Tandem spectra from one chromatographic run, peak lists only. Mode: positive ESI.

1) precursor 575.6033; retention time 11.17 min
270.317 | 100%; 271.322 | 31%; 228.270 | 21%; 200.238 | 12%; 299.345 | 7%; 229.272 | 7%; 201.236 | 6%; 242.289 | 5%; 271.770 | 5%; 521.336 | 5%; 131.162 | 4%; 115.961 | 4%; 250.255 | 4%; 269.771 | 4%; 279.100 | 4%; 529.369 | 4%; 180.989 | 4%; 515.444 | 4%; 198.220 | 4%; 243.295 | 4%; 521.709 | 4%; 268.304 | 3%; 270.219 | 3%; 158.191 | 3%; 186.225 | 3%; 196.842 | 3%; 272.321 | 3%; 267.055 | 3%

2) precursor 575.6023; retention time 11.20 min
270.318 | 100%; 271.323 | 24%; 200.244 | 21%; 228.269 | 20%; 298.355 | 12%; 229.278 | 9%; 242.298 | 8%; 102.137 | 8%; 256.304 | 8%; 186.218 | 7%; 257.320 | 6%; 189.973 | 5%; 187.222 | 5%; 393.204 | 5%; 220.933 | 5%; 120.939 | 5%; 136.948 | 5%; 130.159 | 5%; 299.360 | 5%; 201.234 | 4%; 230.776 | 4%; 206.099 | 4%; 215.183 | 4%; 239.782 | 4%; 227.242 | 4%; 200.161 | 4%; 516.112 | 4%; 273.260 | 4%

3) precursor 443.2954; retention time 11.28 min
200.235 | 100%; 443.296 | 82%; 201.241 | 24%; 244.224 | 11%; 317.771 | 10%; 273.846 | 10%; 172.201 | 10%; 184.216 | 9%; 397.295 | 9%; 441.332 | 9%; 167.037 | 9%; 270.259 | 9%; 121.082 | 9%; 153.120 | 9%; 161.186 | 8%; 292.682 | 8%; 389.250 | 8%; 275.727 | 8%; 186.839 | 8%; 270.325 | 7%; 428.932 | 7%; 441.196 | 7%; 101.899 | 7%; 213.032 | 7%; 360.985 | 7%; 293.202 | 7%; 170.197 | 7%; 189.025 | 7%

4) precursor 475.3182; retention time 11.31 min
200.238 | 100%; 201.241 | 17%; 473.310 | 11%; 242.285 | 11%; 270.316 | 6%; 130.158 | 4%; 271.317 | 4%; 116.144 | 3%; 475.317 | 2%; 202.248 | 2%

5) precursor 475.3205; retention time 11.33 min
200.238 | 100%; 201.242 | 19%; 242.285 | 14%; 473.312 | 14%; 243.285 | 4%; 116.145 | 3%; 130.162 | 2%

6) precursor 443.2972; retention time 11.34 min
443.300 | 100%; 200.236 | 51%; 201.235 | 10%; 116.146 | 9%; 149.099 | 7%; 395.860 | 6%; 117.156 | 5%; 158.200 | 5%; 242.278 | 5%; 228.271 | 5%; 243.176 | 5%; 440.484 | 5%; 441.369 | 5%; 440.146 | 5%; 202.072 | 5%; 408.404 | 4%; 184.206 | 4%; 217.067 | 4%; 440.701 | 4%; 295.010 | 4%; 297.169 | 4%; 441.306 | 4%; 397.297 | 4%; 346.371 | 3%; 272.235 | 3%

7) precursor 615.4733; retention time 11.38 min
270.314 | 100%; 271.318 | 20%; 200.237 | 11%; 186.216 | 4%; 201.242 | 4%; 188.861 | 2%; 242.277 | 2%; 273.165 | 2%; 243.178 | 2%; 582.550 | 2%; 130.154 | 2%; 153.921 | 2%; 256.145 | 2%

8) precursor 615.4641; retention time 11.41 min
270.312 | 100%; 271.316 | 33%; 200.236 | 14%; 201.237 | 5%; 272.313 | 4%; 186.220 | 3%; 270.253 | 2%; 257.025 | 2%; 47.914 | 2%; 217.903 | 2%; 269.326 | 2%; 86.885 | 2%; 270.770 | 2%

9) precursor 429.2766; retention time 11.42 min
429.277 | 100%; 200.235 | 47%; 126.099 | 11%; 144.177 | 11%; 427.283 | 9%; 228.272 | 8%; 270.318 | 8%; 243.290 | 8%; 426.744 | 8%; 220.746 | 8%; 381.209 | 8%; 201.233 | 8%; 383.253 | 8%; 252.068 | 7%; 234.045 | 7%; 242.281 | 7%; 77.943 | 6%; 149.936 | 6%; 204.120 | 6%; 412.336 | 6%; 299.093 | 6%; 128.143 | 6%; 299.069 | 6%; 200.028 | 5%; 187.022 | 5%; 186.229 | 5%; 258.266 | 5%; 298.207 | 5%

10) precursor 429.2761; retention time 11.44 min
429.278 | 100%; 200.237 | 26%; 270.315 | 19%; 283.975 | 11%; 411.324 | 10%; 112.931 | 9%; 201.239 | 9%; 125.083 | 8%; 130.146 | 8%; 215.136 | 8%; 185.084 | 7%; 419.845 | 7%; 158.193 | 7%; 242.275 | 7%; 174.987 | 7%; 144.177 | 6%; 384.270 | 6%; 356.171 | 6%; 427.250 | 6%; 329.955 | 6%; 205.115 | 5%

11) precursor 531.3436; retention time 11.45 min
270.312 | 100%; 531.347 | 80%; 200.235 | 47%; 298.342 | 28%; 271.318 | 17%; 242.283 | 14%; 257.312 | 11%; 256.299 | 10%; 201.240 | 10%; 186.218 | 9%; 228.266 | 6%; 184.202 | 6%; 200.023 | 5%; 232.099 | 5%; 411.328 | 5%; 251.100 | 5%; 297.106 | 5%; 305.800 | 5%; 257.289 | 5%; 119.088 | 5%; 236.817 | 5%; 266.161 | 5%; 423.331 | 5%; 185.003 | 5%; 97.102 | 5%; 130.162 | 4%; 319.311 | 4%; 219.090 | 4%

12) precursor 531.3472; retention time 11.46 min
270.313 | 100%; 531.346 | 44%; 200.235 | 38%; 298.344 | 18%; 271.317 | 16%; 256.297 | 13%; 201.237 | 12%; 186.219 | 9%; 228.268 | 7%; 529.366 | 6%; 257.299 | 6%; 119.090 | 6%; 299.348 | 6%; 144.997 | 6%; 242.278 | 6%; 95.088 | 5%; 341.292 | 5%; 196.178 | 5%; 181.047 | 5%; 229.060 | 5%; 255.075 | 5%; 179.041 | 4%; 209.039 | 4%; 101.057 | 4%; 167.046 | 4%; 184.209 | 4%; 203.031 | 4%; 243.998 | 4%

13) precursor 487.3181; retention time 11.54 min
200.236 | 100%; 487.318 | 88%; 270.311 | 24%; 201.239 | 21%; 256.300 | 14%; 242.274 | 9%; 65.005 | 6%; 199.194 | 6%; 144.174 | 6%; 257.309 | 6%; 228.263 | 6%; 442.311 | 5%; 306.812 | 5%; 134.062 | 5%; 227.061 | 5%; 485.345 | 5%; 441.308 | 5%; 236.065 | 5%; 271.319 | 4%; 130.160 | 4%; 133.086 | 4%; 202.247 | 4%; 403.720 | 4%; 55.070 | 4%; 215.264 | 3%; 255.288 | 3%; 448.802 | 3%; 200.822 | 3%

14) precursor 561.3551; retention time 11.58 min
561.357 | 100%; 270.311 | 55%; 271.313 | 26%; 200.234 | 24%; 559.369 | 18%; 256.300 | 18%; 201.241 | 13%; 250.949 | 11%; 217.779 | 10%; 257.309 | 10%; 441.797 | 10%; 559.461 | 9%; 298.349 | 9%; 470.703 | 9%; 272.323 | 9%; 330.858 | 8%; 477.816 | 8%; 362.384 | 7%; 375.460 | 7%; 558.517 | 7%; 130.161 | 7%; 116.139 | 7%; 468.976 | 7%; 487.471 | 7%; 242.306 | 7%; 130.058 | 6%; 326.370 | 6%; 425.124 | 6%

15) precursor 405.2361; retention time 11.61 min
130.157 | 100%; 200.235 | 52%; 242.280 | 19%; 270.308 | 17%; 128.141 | 16%; 201.235 | 15%; 131.162 | 12%; 172.203 | 10%; 100.052 | 10%; 194.875 | 10%; 144.177 | 9%; 153.013 | 9%; 158.188 | 9%; 170.190 | 9%; 199.003 | 8%; 129.151 | 8%; 284.326 | 8%; 65.014 | 7%; 343.151 | 7%; 44.962 | 7%; 243.292 | 7%; 333.136 | 7%; 215.252 | 7%; 252.046 | 7%; 284.166 | 7%; 360.144 | 7%; 186.118 | 6%; 298.345 | 6%

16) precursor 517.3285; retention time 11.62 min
517.327 | 100%; 200.235 | 75%; 242.282 | 30%; 172.210 | 27%; 256.295 | 16%; 223.103 | 12%; 270.311 | 12%; 284.320 | 12%; 257.307 | 12%; 201.241 | 12%; 313.266 | 12%; 92.948 | 11%; 515.353 | 9%; 95.097 | 8%; 271.316 | 8%; 123.119 | 8%; 199.034 | 8%; 379.259 | 8%; 254.910 | 7%; 174.152 | 7%; 298.334 | 7%; 186.222 | 7%; 252.981 | 7%; 174.212 | 7%; 202.258 | 7%; 243.285 | 7%; 479.882 | 7%; 237.117 | 7%

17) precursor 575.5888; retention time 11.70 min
270.313 | 100%; 271.316 | 23%; 200.235 | 23%; 228.268 | 17%; 229.272 | 15%; 272.325 | 7%; 51.977 | 5%; 298.342 | 5%; 184.198 | 4%; 273.258 | 4%; 387.241 | 4%; 516.369 | 4%; 541.817 | 4%; 501.019 | 4%; 480.278 | 4%; 271.166 | 3%; 573.379 | 3%; 201.238 | 3%; 299.358 | 3%; 188.229 | 3%; 244.225 | 3%; 242.284 | 3%; 529.959 | 3%; 130.875 | 3%; 270.168 | 3%; 487.326 | 3%; 230.286 | 3%; 524.345 | 3%

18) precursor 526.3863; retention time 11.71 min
200.235 | 100%; 270.316 | 19%; 315.073 | 13%; 341.166 | 11%; 175.869 | 10%; 422.820 | 10%; 99.081 | 10%; 277.802 | 10%; 244.253 | 10%; 293.149 | 10%; 365.186 | 9%; 201.246 | 9%; 523.281 | 9%; 271.315 | 9%; 186.227 | 8%; 200.177 | 8%; 243.225 | 8%; 142.979 | 8%; 242.748 | 8%; 355.181 | 8%; 242.281 | 8%; 441.793 | 8%; 505.420 | 8%; 163.050 | 8%; 158.188 | 7%; 184.202 | 7%; 247.153 | 7%; 437.271 | 7%

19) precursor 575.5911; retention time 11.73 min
270.312 | 100%; 200.233 | 34%; 228.267 | 28%; 271.315 | 19%; 201.240 | 7%; 440.294 | 6%; 187.224 | 5%; 298.342 | 5%; 233.151 | 5%; 230.284 | 5%; 256.308 | 5%; 531.190 | 4%; 205.944 | 4%; 224.844 | 4%; 188.147 | 4%; 144.163 | 4%; 56.001 | 4%; 229.261 | 4%; 485.305 | 4%; 130.153 | 4%; 270.273 | 4%; 207.121 | 3%; 529.332 | 3%; 256.285 | 3%; 300.353 | 3%; 267.090 | 3%; 269.865 | 3%; 202.821 | 3%

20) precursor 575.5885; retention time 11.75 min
270.313 | 100%; 271.315 | 34%; 228.265 | 23%; 200.234 | 22%; 201.236 | 9%; 229.275 | 8%; 144.165 | 5%; 272.319 | 5%; 116.145 | 5%; 492.301 | 5%; 186.220 | 5%; 274.143 | 5%; 158.193 | 5%; 269.055 | 5%; 270.790 | 4%; 531.319 | 4%; 132.166 | 4%; 199.062 | 4%; 223.091 | 4%; 456.749 | 4%; 270.175 | 4%; 64.048 | 4%; 270.750 | 4%; 297.103 | 4%; 490.292 | 4%; 263.858 | 4%; 397.172 | 4%; 256.289 | 4%

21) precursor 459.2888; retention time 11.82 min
200.235 | 100%; 459.284 | 22%; 270.312 | 22%; 201.237 | 10%; 130.159 | 6%; 123.112 | 3%; 256.184 | 3%; 457.383 | 3%; 136.843 | 3%; 163.927 | 3%; 271.313 | 3%; 289.072 | 3%; 132.104 | 3%; 228.259 | 3%; 102.131 | 3%; 145.177 | 3%; 116.143 | 3%; 457.307 | 3%; 283.703 | 3%; 142.111 | 3%; 163.978 | 3%; 200.183 | 3%; 240.043 | 3%; 247.238 | 3%; 259.056 | 3%; 367.975 | 3%; 202.244 | 3%; 106.092 | 2%

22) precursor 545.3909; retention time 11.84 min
200.236 | 100%; 201.239 | 18%; 270.311 | 16%; 271.313 | 2%; 202.240 | 2%

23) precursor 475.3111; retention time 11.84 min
200.236 | 100%; 201.239 | 15%; 242.283 | 13%; 473.301 | 8%; 116.141 | 5%; 130.155 | 3%; 270.312 | 3%; 475.310 | 3%; 202.243 | 3%; 128.145 | 2%

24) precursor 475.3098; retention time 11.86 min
200.235 | 100%; 201.239 | 22%; 242.283 | 12%; 473.304 | 9%; 270.316 | 5%; 130.159 | 3%; 202.243 | 3%

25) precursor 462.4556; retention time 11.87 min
200.235 | 100%; 270.312 | 16%; 201.239 | 15%; 228.267 | 9%; 116.142 | 5%; 229.275 | 3%; 298.338 | 3%; 271.316 | 2%; 169.061 | 2%; 202.242 | 2%; 460.286 | 2%

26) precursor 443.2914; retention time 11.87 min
443.291 | 100%; 200.235 | 70%; 229.270 | 19%; 201.232 | 16%; 397.291 | 15%; 202.767 | 9%; 144.170 | 9%; 174.982 | 8%; 202.253 | 8%; 379.248 | 8%; 311.222 | 8%; 158.198 | 8%; 367.335 | 7%; 399.299 | 7%; 330.106 | 7%; 287.132 | 6%; 370.378 | 6%; 189.015 | 6%; 209.103 | 6%; 441.438 | 6%; 172.114 | 6%; 228.269 | 6%; 117.145 | 6%; 273.972 | 6%; 321.011 | 5%; 345.172 | 5%; 210.779 | 4%

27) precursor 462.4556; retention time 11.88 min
200.236 | 100%; 201.238 | 18%; 270.311 | 11%; 228.264 | 7%; 116.143 | 3%; 229.261 | 3%; 130.158 | 3%; 202.239 | 3%; 186.219 | 3%; 460.288 | 2%

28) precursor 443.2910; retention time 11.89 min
443.292 | 100%; 200.235 | 52%; 201.235 | 16%; 397.287 | 11%; 441.329 | 10%; 75.087 | 8%; 228.263 | 8%; 130.151 | 7%; 329.060 | 7%; 116.136 | 7%; 441.275 | 6%; 345.704 | 6%; 397.394 | 5%; 397.838 | 4%; 202.248 | 4%

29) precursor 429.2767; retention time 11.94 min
429.279 | 100%; 200.234 | 21%; 427.333 | 18%; 144.184 | 8%; 130.165 | 8%; 158.195 | 8%; 230.971 | 7%; 331.697 | 7%; 201.238 | 6%; 331.216 | 5%; 270.312 | 5%; 271.313 | 5%; 383.273 | 5%; 213.042 | 5%; 371.231 | 5%; 138.883 | 4%; 283.145 | 4%

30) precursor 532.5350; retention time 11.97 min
270.312 | 100%; 200.234 | 31%; 271.317 | 31%; 256.299 | 18%; 272.323 | 13%; 298.347 | 11%; 186.219 | 7%; 201.238 | 6%; 228.269 | 5%; 185.004 | 5%; 257.303 | 4%; 123.121 | 4%; 303.288 | 4%; 346.347 | 4%; 255.313 | 4%; 219.066 | 4%; 97.096 | 4%; 158.198 | 3%; 527.696 | 3%; 258.205 | 3%; 94.072 | 3%; 221.062 | 3%; 121.100 | 3%; 213.047 | 3%; 315.063 | 3%; 491.406 | 3%; 338.165 | 3%; 436.332 | 3%

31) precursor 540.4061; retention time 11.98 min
200.235 | 100%; 201.237 | 34%; 270.311 | 17%; 339.177 | 14%; 256.296 | 12%; 97.104 | 12%; 121.104 | 10%; 198.236 | 9%; 198.997 | 9%; 257.305 | 9%; 401.144 | 8%; 439.835 | 8%; 186.010 | 8%; 199.102 | 8%; 271.313 | 8%; 438.232 | 8%; 266.252 | 8%; 339.171 | 7%; 477.796 | 7%; 495.973 | 7%; 137.134 | 7%; 228.280 | 7%; 186.240 | 7%; 265.241 | 7%; 475.828 | 7%; 188.987 | 7%; 185.013 | 6%; 340.314 | 6%

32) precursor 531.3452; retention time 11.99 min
270.314 | 100%; 531.339 | 37%; 200.235 | 28%; 298.343 | 21%; 271.315 | 21%; 186.217 | 12%; 256.296 | 11%; 201.239 | 9%; 242.283 | 8%; 187.215 | 6%; 243.284 | 5%; 209.085 | 5%; 272.318 | 5%; 273.219 | 5%; 93.068 | 4%; 184.205 | 4%; 280.179 | 4%; 257.300 | 4%; 188.870 | 4%; 156.107 | 3%; 144.999 | 3%; 109.105 | 3%; 121.098 | 3%; 137.989 | 3%; 172.007 | 3%; 171.122 | 3%; 203.018 | 3%; 185.009 | 3%

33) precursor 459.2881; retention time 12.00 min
200.235 | 100%; 459.287 | 18%; 270.311 | 15%; 201.239 | 6%; 184.227 | 3%; 209.232 | 3%; 242.276 | 3%; 417.300 | 3%; 132.099 | 3%; 130.154 | 3%; 172.200 | 3%; 263.738 | 3%; 161.167 | 3%; 167.162 | 3%; 105.848 | 2%; 116.136 | 2%; 457.328 | 2%; 228.263 | 2%; 309.128 | 2%; 78.059 | 2%; 271.323 | 2%; 237.065 | 2%; 382.219 | 2%; 202.233 | 2%; 200.872 | 2%; 232.069 | 2%

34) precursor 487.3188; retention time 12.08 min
200.236 | 100%; 487.317 | 77%; 270.313 | 18%; 201.239 | 18%; 144.173 | 11%; 256.295 | 7%; 172.125 | 5%; 228.266 | 5%; 130.160 | 4%; 189.165 | 4%; 272.327 | 4%; 61.972 | 4%; 213.013 | 4%; 322.066 | 4%; 485.493 | 4%; 202.241 | 4%; 64.893 | 4%; 242.293 | 4%; 273.324 | 4%; 187.833 | 3%; 445.272 | 3%; 273.232 | 3%; 271.325 | 3%; 411.094 | 3%; 280.192 | 3%; 348.214 | 3%; 186.210 | 3%; 116.141 | 3%

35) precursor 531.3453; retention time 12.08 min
270.313 | 100%; 531.341 | 36%; 200.236 | 26%; 271.317 | 21%; 256.301 | 12%; 298.343 | 8%; 186.219 | 8%; 242.281 | 4%; 529.350 | 4%; 185.010 | 4%; 201.027 | 3%; 184.202 | 3%; 201.236 | 3%; 241.063 | 3%; 163.151 | 3%; 91.946 | 3%; 265.248 | 3%; 314.798 | 3%; 316.250 | 3%; 121.100 | 3%; 131.000 | 3%; 174.147 | 3%; 272.318 | 3%; 147.075 | 3%; 58.043 | 2%; 142.156 | 2%; 180.101 | 2%; 213.053 | 2%

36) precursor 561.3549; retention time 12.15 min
561.354 | 100%; 200.234 | 61%; 271.317 | 41%; 270.313 | 39%; 130.162 | 29%; 298.346 | 27%; 256.296 | 22%; 346.029 | 20%; 112.855 | 15%; 120.886 | 15%; 559.356 | 13%; 131.164 | 13%; 356.134 | 12%; 228.262 | 12%; 172.135 | 11%; 554.227 | 11%; 441.785 | 10%; 203.016 | 10%; 495.832 | 10%; 559.292 | 10%; 186.214 | 10%; 214.257 | 10%; 440.832 | 10%; 556.213 | 9%; 81.066 | 9%; 257.309 | 8%; 273.945 | 8%; 477.794 | 8%

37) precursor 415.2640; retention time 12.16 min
200.236 | 100%; 415.261 | 26%; 144.168 | 10%; 172.203 | 10%; 116.148 | 9%; 117.150 | 9%; 142.160 | 9%; 131.157 | 8%; 118.979 | 7%; 355.230 | 7%; 131.055 | 7%; 228.272 | 7%; 282.102 | 7%; 217.003 | 6%; 148.087 | 6%; 184.122 | 6%; 413.277 | 6%; 201.242 | 6%; 118.025 | 5%; 212.094 | 5%; 270.312 | 5%

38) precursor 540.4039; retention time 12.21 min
200.234 | 100%; 270.312 | 50%; 495.845 | 14%; 131.164 | 14%; 441.813 | 12%; 537.295 | 11%; 239.230 | 11%; 159.014 | 10%; 270.273 | 10%; 313.266 | 10%; 433.841 | 10%; 144.120 | 9%; 154.992 | 9%; 256.300 | 9%; 299.372 | 9%; 427.233 | 9%; 227.828 | 9%; 369.808 | 9%; 85.064 | 9%; 146.112 | 9%; 203.022 | 8%; 189.168 | 8%; 265.238 | 8%; 271.321 | 8%; 461.793 | 8%; 496.812 | 8%; 185.003 | 8%; 128.977 | 7%

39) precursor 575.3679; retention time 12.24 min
270.312 | 100%; 575.368 | 50%; 228.268 | 33%; 200.236 | 32%; 271.317 | 29%; 298.350 | 15%; 272.319 | 9%; 242.290 | 8%; 232.251 | 6%; 60.967 | 6%; 139.939 | 6%; 125.034 | 6%; 355.125 | 6%; 190.162 | 5%; 269.303 | 5%; 210.779 | 5%; 143.148 | 5%; 207.107 | 5%; 529.213 | 5%; 229.274 | 5%; 201.241 | 5%; 186.224 | 5%; 510.887 | 5%; 389.269 | 4%; 133.081 | 4%; 559.490 | 4%; 231.104 | 4%; 271.788 | 4%

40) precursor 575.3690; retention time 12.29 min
270.312 | 100%; 575.365 | 56%; 200.239 | 51%; 271.316 | 29%; 228.266 | 27%; 229.264 | 11%; 298.345 | 9%; 187.237 | 7%; 242.286 | 7%; 201.238 | 6%; 224.239 | 5%; 208.838 | 5%; 116.136 | 5%; 243.284 | 5%; 299.351 | 5%; 572.428 | 5%; 567.767 | 5%; 569.293 | 5%; 529.945 | 5%; 161.917 | 4%; 186.219 | 4%; 566.867 | 4%; 468.240 | 4%; 143.150 | 4%; 487.971 | 4%; 337.172 | 4%; 169.804 | 4%; 459.161 | 4%

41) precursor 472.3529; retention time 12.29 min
200.235 | 100%; 201.238 | 17%; 116.141 | 5%; 130.156 | 5%; 187.011 | 2%; 190.118 | 2%

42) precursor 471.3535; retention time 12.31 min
200.236 | 100%; 201.236 | 7%; 130.160 | 6%; 322.248 | 4%; 116.136 | 4%; 124.082 | 4%; 74.913 | 4%; 167.193 | 4%; 214.058 | 4%; 107.957 | 4%; 260.979 | 4%; 184.781 | 3%; 384.231 | 3%; 318.796 | 3%; 197.023 | 3%; 128.139 | 3%; 237.098 | 3%; 412.300 | 3%; 452.219 | 3%; 291.039 | 3%; 186.216 | 3%; 199.118 | 3%; 131.164 | 3%; 273.788 | 3%; 202.091 | 3%; 242.285 | 3%; 274.153 | 3%; 428.282 | 3%

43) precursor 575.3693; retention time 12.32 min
270.313 | 100%; 575.367 | 41%; 200.236 | 25%; 228.265 | 23%; 271.317 | 16%; 298.346 | 10%; 272.326 | 6%; 145.172 | 5%; 291.225 | 5%; 242.288 | 5%; 530.453 | 4%; 359.182 | 4%; 201.242 | 4%; 229.274 | 4%; 459.238 | 4%; 228.122 | 4%; 198.222 | 4%; 109.102 | 3%; 244.880 | 3%; 464.252 | 3%; 186.214 | 3%; 225.055 | 3%; 299.351 | 3%; 250.801 | 3%; 256.292 | 3%; 547.369 | 3%; 573.793 | 3%; 160.985 | 3%

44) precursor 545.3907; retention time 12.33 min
200.236 | 100%; 201.239 | 15%; 270.312 | 14%; 271.316 | 4%

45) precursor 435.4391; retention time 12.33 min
200.236 | 100%; 201.238 | 19%; 270.314 | 12%; 271.318 | 5%; 116.143 | 3%

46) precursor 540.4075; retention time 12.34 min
200.234 | 100%; 270.310 | 44%; 201.238 | 14%; 441.800 | 12%; 215.028 | 11%; 458.795 | 10%; 134.007 | 10%; 149.134 | 10%; 283.094 | 9%; 136.118 | 9%; 333.165 | 9%; 383.794 | 8%; 459.811 | 8%; 200.059 | 8%; 313.266 | 8%; 179.102 | 7%; 187.169 | 7%; 243.067 | 7%; 185.113 | 7%; 540.406 | 7%; 133.084 | 7%; 457.799 | 6%; 537.361 | 6%; 341.184 | 6%; 477.881 | 6%; 228.263 | 6%; 247.235 | 6%; 438.852 | 6%

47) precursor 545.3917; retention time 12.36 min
200.236 | 100%; 270.313 | 15%; 201.239 | 15%; 271.318 | 3%

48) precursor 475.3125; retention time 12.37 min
200.236 | 100%; 201.239 | 16%; 473.303 | 11%; 242.281 | 10%; 130.157 | 6%; 116.142 | 2%; 202.244 | 2%

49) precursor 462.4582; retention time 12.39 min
200.236 | 100%; 270.313 | 15%; 201.238 | 14%; 228.269 | 5%

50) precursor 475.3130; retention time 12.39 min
200.236 | 100%; 201.239 | 17%; 242.280 | 10%; 473.302 | 7%; 130.160 | 4%; 116.142 | 3%; 475.318 | 3%; 270.314 | 3%; 243.286 | 2%

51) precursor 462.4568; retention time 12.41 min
200.236 | 100%; 201.239 | 17%; 270.313 | 12%; 228.267 | 3%; 271.315 | 3%; 200.090 | 3%; 202.240 | 2%

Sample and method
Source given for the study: environmental samples
Acquired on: maXis
Preparation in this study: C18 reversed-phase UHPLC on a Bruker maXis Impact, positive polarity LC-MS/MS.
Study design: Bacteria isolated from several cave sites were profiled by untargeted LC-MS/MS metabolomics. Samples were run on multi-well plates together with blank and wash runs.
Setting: cave
Material: bacterial isolate
Project: Cave Bacteria Metabolic Profiling
Tags: Cave Bacteria
Repository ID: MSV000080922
